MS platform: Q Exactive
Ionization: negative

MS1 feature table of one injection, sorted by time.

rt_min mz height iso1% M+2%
11.44 423.087 5.8e4 - -
11.44 112.012 5.2e4 - -
11.44 441.070 4.8e4 - -
11.46 87.009 4.9e5 - -
11.46 157.012 3.6e5 - -
11.46 71.014 3.5e5 - -
11.46 154.975 1.0e5 - -
11.46 432.092 1.0e5 - -
11.46 135.945 8.4e4 - -
11.46 154.015 6.3e4 - -
11.46 233.155 6.0e4 - -
11.46 534.995 5.4e4 - -
11.46 117.015 5.3e4 - -
11.46 188.021 5.2e4 - -
11.49 134.989 6.7e5 - -
11.49 78.959 9.3e4 - -
11.49 116.983 7.5e4 - -
11.49 143.072 7.3e4 - -
11.49 190.036 6.7e4 - -
11.49 244.971 6.5e4 - -
11.49 423.113 6.0e4 - -
11.51 184.986 3.3e5 - -
11.51 341.074 1.7e5 - -
11.51 438.995 7.1e4 - -
11.51 141.019 6.0e4 - -
11.51 238.979 5.4e4 - -
11.51 210.023 4.5e4 - -
11.54 135.072 5.5e5 - -
11.54 135.038 3.0e5 - -
11.54 362.998 2.5e5 - -
11.54 157.124 1.7e5 - -
11.54 533.088 1.5e5 - -
11.54 511.106 1.4e5 - -
11.54 275.089 1.2e5 - -
11.54 380.017 9.2e4 - -
11.54 207.095 9.0e4 - -
11.54 280.056 7.8e4 - -
11.54 161.046 7.0e4 - -
11.54 129.056 6.7e4 - -
11.56 285.073 2.8e5 - -
11.56 402.012 1.2e5 - -
11.56 112.988 3.9e5 - -
11.56 88.004 3.3e5 - -
11.56 100.041 2.0e5 - -
11.56 422.800 1.4e5 - -
11.56 146.046 1.4e5 - -
11.56 149.046 1.1e5 - -
11.56 206.031 1.1e5 - -
11.56 177.041 9.8e4 - -
11.56 125.024 6.1e4 - -
11.56 127.040 5.4e4 - -
11.56 407.064 5.1e4 - -
11.56 124.041 4.8e4 - -
11.58 334.011 2.8e5 - -
11.59 101.004 7.3e4 - -
11.59 114.056 7.0e4 - -
11.59 115.040 7.0e4 - -
11.59 385.009 5.1e4 - -
11.61 112.040 6.9e4 - -
11.61 439.023 6.8e4 - -
11.61 689.010 4.9e4 - -
11.64 76.970 2.1e5 - -
11.64 365.022 1.3e5 - -
11.64 445.005 8.2e4 - -
11.64 381.009 5.8e4 - -
11.64 387.016 4.9e4 - -
11.66 134.989 4.4e5 - -
11.66 667.027 1.7e5 - -
11.66 72.993 1.1e5 - -
11.66 423.262 9.2e4 - -
11.66 86.025 7.9e4 - -
11.66 235.046 6.5e4 - -
11.66 206.937 6.0e4 - -
11.66 230.000 5.4e4 - -
11.66 683.000 5.2e4 - -
11.66 474.976 4.7e4 - -
11.66 295.031 4.6e4 - -
11.66 340.063 4.6e4 - -
11.68 365.035 2.2e5 17 -
11.69 87.009 4.1e5 - -
11.69 293.050 1.8e5 - -
11.69 568.073 1.0e5 - -
11.69 134.048 9.5e4 - -
11.69 130.051 8.9e4 - -
11.69 137.024 6.0e4 - -
11.69 190.036 5.8e4 - -
11.69 127.040 5.0e4 - -
11.69 364.053 4.6e4 - -
11.71 535.085 1.2e5 - -
11.71 335.043 4.6e5 12 -
11.71 85.030 2.3e5 - -
11.71 334.047 1.4e5 - -
11.71 138.020 1.3e5 - -
11.71 310.989 1.2e5 - -
11.71 239.004 1.1e5 - -
11.71 424.055 9.9e4 - -
11.71 349.023 9.8e4 - -
11.71 185.112 9.6e4 - -
11.71 149.009 9.3e4 - -
11.71 242.031 6.4e4 - -
11.71 152.036 6.3e4 - -
11.71 135.014 5.7e4 - -
11.71 263.022 5.4e4 - -
11.71 124.041 5.2e4 - -
11.74 98.967 1.2e5 - -
11.74 744.088 1.2e5 - -
11.74 465.090 7.6e4 - -
11.74 643.120 6.0e4 - -
11.74 422.786 5.0e4 - -
11.74 336.058 5.0e4 - -
11.74 563.036 4.6e4 - -
11.74 83.025 4.5e4 - -
11.76 304.983 5.9e4 - -
11.76 136.036 8.9e4 - -
11.76 72.993 8.8e4 - -
11.76 371.539 8.4e4 - -
11.76 96.009 7.7e4 - -
11.76 101.036 6.8e4 - -
11.76 157.051 5.7e4 - -
11.76 243.473 5.2e4 - -
11.79 426.070 3.8e5 - -
11.79 95.980 1.8e5 - -
11.79 424.056 7.9e4 - -
11.79 465.984 6.7e4 - -
11.79 144.031 4.8e4 - -
11.81 395.029 1.0e5 - -
11.81 168.982 1.6e5 - -
11.81 483.044 1.3e5 20 -
11.81 404.029 1.2e5 - -
11.81 96.978 1.0e5 - -
11.81 288.084 5.6e4 - -
11.84 424.042 5.6e5 - -
11.84 439.035 1.0e5 - -
11.84 205.036 8.3e4 - -
11.84 863.136 5.8e4 - -
11.84 109.041 5.5e4 - -
11.84 406.045 5.4e4 - -
11.84 388.967 4.5e4 - -
11.86 318.047 6.4e4 - -
11.87 267.036 5.5e5 11 -
11.87 135.025 3.0e5 - -
11.87 841.157 2.9e5 29 -
11.87 321.047 2.6e5 16 -
11.87 337.042 1.5e5 - -
11.87 819.172 1.0e5 43 -
11.87 417.054 9.7e4 29 -
11.87 440.999 8.5e4 32 -
11.87 232.010 6.9e4 - -
11.87 348.058 5.2e4 - -
11.89 353.054 5.8e4 - -
11.89 166.044 3.2e5 - -
11.89 100.988 1.5e5 - -
11.89 427.055 1.5e5 - -
11.89 211.035 6.4e4 - -
11.89 126.020 6.3e4 - -
11.89 122.025 5.0e4 - -
11.89 143.035 5.0e4 - -
11.89 857.129 4.6e4 - -
11.92 312.008 2.3e5 - -
11.92 306.570 9.2e4 - -
11.92 247.007 8.8e4 - -
11.92 235.027 5.1e4 - -
11.92 171.067 5.1e4 - -
11.92 148.034 5.0e4 - -
11.92 843.162 4.6e4 - -
11.94 611.097 5.6e4 - -
11.94 338.967 4.8e5 8 4
11.94 210.034 2.6e5 - -
11.94 667.067 1.9e5 - -
11.94 393.049 1.3e5 15 -
11.94 279.036 1.2e5 - -
11.94 166.975 1.1e5 - -
11.94 425.074 1.0e5 - -
11.94 416.944 9.4e4 18 -
11.94 188.020 7.7e4 - -
11.94 616.153 7.6e4 - -
11.94 78.959 7.5e4 - -
11.94 158.010 6.6e4 - -
11.94 167.045 6.4e4 - -
11.94 266.024 5.3e4 - -
11.94 272.010 5.3e4 - -
11.94 318.993 4.7e4 - -
11.94 452.083 4.5e4 - -
11.94 121.041 4.5e4 - -
11.94 179.020 4.5e4 - -
11.96 306.000 6.7e4 - -
11.97 308.073 2.7e5 21 -
11.97 306.067 2.2e5 8 -
11.97 221.939 1.6e5 - -
11.97 322.972 1.4e5 - -
11.97 221.031 1.3e5 - -
11.97 669.063 1.3e5 - -
11.97 340.983 8.3e4 7 -
11.97 141.020 5.8e4 - -
11.97 263.005 5.8e4 - -
11.97 308.016 5.0e4 - -
11.97 333.029 4.5e4 - -
11.99 128.968 1.5e5 - -
11.99 135.072 8.7e4 - -
11.99 134.048 8.6e4 - -
